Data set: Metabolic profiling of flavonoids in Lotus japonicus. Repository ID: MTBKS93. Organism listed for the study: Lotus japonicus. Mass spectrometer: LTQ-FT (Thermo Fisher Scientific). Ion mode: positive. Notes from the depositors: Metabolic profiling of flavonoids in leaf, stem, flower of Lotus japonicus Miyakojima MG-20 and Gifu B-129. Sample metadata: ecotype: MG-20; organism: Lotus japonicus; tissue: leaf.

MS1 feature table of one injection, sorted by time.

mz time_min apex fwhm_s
818.9806 52.02 6.4e4 115
405.4578 52.02 1.8e4 12
550.8472 52.02 1.5e4 8
842.3743 52.02 1.3e4 24
561.2473 52.03 2.3e4 2
813.9926 52.03 1.6e4 85
405.2064 52.05 2.1e4 4
378.0371 52.06 4.7e4 3
1125.6892 52.07 2.2e4 2
482.9774 52.10 6.9e4 3
304.6403 52.11 1.3e4 11
1119.7230 52.11 1.3e4 16
1360.7542 52.13 1.3e4 9
1124.6330 52.17 1.5e4 3
816.9573 52.18 8.7e4 3
818.9552 52.18 6.2e4 4
819.9848 52.21 2.1e4 39
609.2682 52.23 7.2e4 3
814.9682 52.23 2.3e4 4
1123.6267 52.26 8.9e4 2
1124.6770 52.26 6.8e4 3
405.4581 52.27 1.8e4 6
1118.7191 52.33 2.1e4 55
609.2687 52.34 7.6e4 2
816.9574 52.35 5.2e4 3
820.9778 52.36 2.5e4 40
405.4576 52.36 2.1e4 6
550.8479 52.36 2.0e4 26
818.9634 52.37 5.4e4 4
1123.6746 52.37 4.1e4 41
676.1283 52.37 1.4e4 5
1361.2547 52.38 1.7e4 19
1123.6309 52.46 4.0e4 3
311.9929 52.48 4.2e4 4
818.9148 52.48 3.8e4 3
405.4579 52.50 1.7e4 10
818.9605 52.51 3.3e4 2
482.9803 52.53 5.6e4 3
478.9846 52.54 7.0e4 3
550.8480 52.56 1.9e4 22
304.6406 52.56 1.6e4 35
1102.6535 52.56 1.6e4 8
841.8739 52.56 1.5e4 26
540.6118 52.56 1.5e4 8
1163.6129 52.57 2.6e4 26
405.2069 52.58 2.2e4 10
405.4578 52.58 1.8e4 5
816.9557 52.62 5.4e4 5
481.9842 52.62 2.7e4 3
405.4589 52.66 1.7e4 7
307.9988 52.67 8.5e4 4
610.2690 52.67 7.6e4 3
478.9703 52.67 5.7e4 3
815.9634 52.68 1.3e4 3
841.3767 52.70 4.4e4 3
819.0037 52.70 3.0e4 3
1101.6513 52.75 2.2e4 18
818.9578 52.78 3.7e4 6
405.4580 52.79 1.6e4 6
816.9660 52.79 3.5e4 4
405.2074 52.82 2.1e4 37
814.9633 52.84 5.8e4 4
482.9822 52.87 5.6e4 3
405.4582 52.89 1.5e4 14
1361.2566 52.96 1.5e4 7
309.9972 52.97 1.4e4 8
482.9797 53.03 4.8e4 6
816.9648 53.03 4.1e4 3
818.9988 53.03 2.4e4 4
309.9988 53.04 5.1e4 3
405.4586 53.07 1.6e4 10
1101.6517 53.10 1.8e4 26
550.8483 53.10 1.5e4 20
1104.7037 53.10 1.3e4 11
1361.7571 53.13 1.6e4 8
1124.6767 53.14 5.2e4 3
610.2736 53.22 5.5e4 4
814.9683 53.22 4.1e4 3
582.3059 53.22 3.1e4 3
405.4570 53.24 1.4e4 10
540.6133 53.25 3.3e4 3
1165.6110 53.26 3.8e4 3
1125.6783 53.26 1.4e4 5
1360.7570 53.26 1.4e4 7
378.0355 53.28 3.4e4 3
481.9841 53.28 1.4e4 4
550.8483 53.28 1.3e4 13
478.9866 53.29 8.6e4 3
1123.6292 53.29 2.8e4 3
1164.6183 53.29 2.2e4 7
405.2071 53.30 1.9e4 6
405.2074 53.35 2.2e4 13
405.4584 53.35 1.6e4 9
611.2867 53.36 3.5e4 3
482.9818 53.39 6.2e4 3
308.0009 53.42 5.2e4 3
818.9187 53.43 5.5e4 3
405.4580 53.44 1.7e4 5
482.9803 53.47 3.3e4 3
481.9864 53.47 1.4e4 3
1101.6511 53.50 2.0e4 15
814.9656 53.51 4.0e4 6
405.4575 53.53 1.6e4 12
311.9932 53.54 2.0e4 4
540.9459 53.59 3.7e4 4
550.8478 53.61 2.0e4 16
1361.7547 53.61 1.5e4 5
405.2072 53.63 2.1e4 8
478.9855 53.64 8.4e4 4
814.9587 53.65 5.0e4 3
816.9584 53.65 4.1e4 3
841.3736 53.65 2.4e4 9
812.9202 53.65 2.2e4 4
611.2873 53.65 1.8e4 9
405.2062 53.69 2.0e4 10
478.9772 53.72 7.7e4 4
480.9847 53.73 9.1e4 3
1165.6173 53.73 1.7e4 6
550.8480 53.75 1.5e4 22
309.9963 53.78 7.9e4 3
405.4579 53.79 1.7e4 7
1361.2571 53.82 1.6e4 12
540.6119 53.83 1.3e4 5
480.9812 53.87 7.1e4 3
814.9644 53.87 2.5e4 3
582.3104 53.87 2.3e4 3
818.9133 53.87 1.8e4 4
482.9840 53.90 6.8e4 3
814.9583 54.00 8.5e4 4
307.9995 54.01 7.6e4 3
816.9603 54.01 3.5e4 5
309.9969 54.03 9.2e4 3
478.9890 54.03 7.7e4 3
482.9822 54.03 6.9e4 3
405.4581 54.13 1.6e4 19
309.9972 54.17 7.5e4 3
482.9806 54.17 4.5e4 3
814.9670 54.17 3.8e4 4
818.9555 54.22 2.1e4 3
610.2654 54.23 3.3e4 2
309.9991 54.25 7.7e4 3
814.9657 54.26 5.1e4 3
1165.6141 54.30 1.3e4 18
818.9621 54.31 2.3e4 2
405.4577 54.32 1.4e4 10
405.4584 54.37 1.5e4 9
1360.7532 54.38 1.5e4 7
478.9853 54.42 6.6e4 3
814.9657 54.42 3.2e4 3
1361.7552 54.43 1.4e4 16
540.9456 54.44 4.3e4 4
550.8477 54.44 1.6e4 29
611.2874 54.45 1.4e4 7
405.2075 54.51 2.2e4 81
816.9580 54.53 5.7e4 3
307.9986 54.56 6.3e4 3
405.4579 54.60 1.5e4 11
482.9781 54.62 4.9e4 3
841.8748 54.63 1.6e4 29
550.8476 54.63 1.4e4 8
1361.7562 54.65 1.3e4 6
818.9573 54.66 1.5e4 2
309.9975 54.74 1.4e4 11
611.2839 54.75 3.9e4 3
405.4586 54.76 1.5e4 5
550.8483 54.77 1.4e4 13
814.9644 54.78 4.9e4 3
378.0322 54.78 4.4e4 4
1163.6108 54.84 3.2e4 3
816.9615 54.86 3.6e4 3
482.9791 54.88 5.5e4 3
482.9799 54.92 4.9e4 3
814.9578 54.92 3.5e4 3
551.8539 54.92 1.4e4 7
1165.6065 54.94 2.8e4 3
308.0025 55.02 8.0e4 3
405.4583 55.04 1.7e4 25
550.8475 55.07 1.7e4 19
1104.7010 55.07 1.3e4 8
816.9606 55.08 4.8e4 4
480.9856 55.13 8.8e4 3
818.9564 55.13 2.8e4 4
309.9960 55.16 4.3e4 3
551.8539 55.16 2.0e4 3
405.4566 55.23 1.4e4 9
1101.6511 55.24 1.9e4 83
307.9994 55.25 7.6e4 3
814.9653 55.27 2.2e4 2
478.9853 55.30 5.5e4 3
816.9564 55.30 3.5e4 3
405.4584 55.32 1.7e4 16
378.0376 55.34 4.0e4 3
582.3109 55.34 2.6e4 3
550.8479 55.35 1.6e4 19
405.2074 55.38 2.2e4 41
482.9787 55.39 8.5e4 3
611.2886 55.39 2.3e4 3
1361.7565 55.40 1.6e4 6
814.9629 55.47 2.8e4 5
816.9606 55.47 2.6e4 5
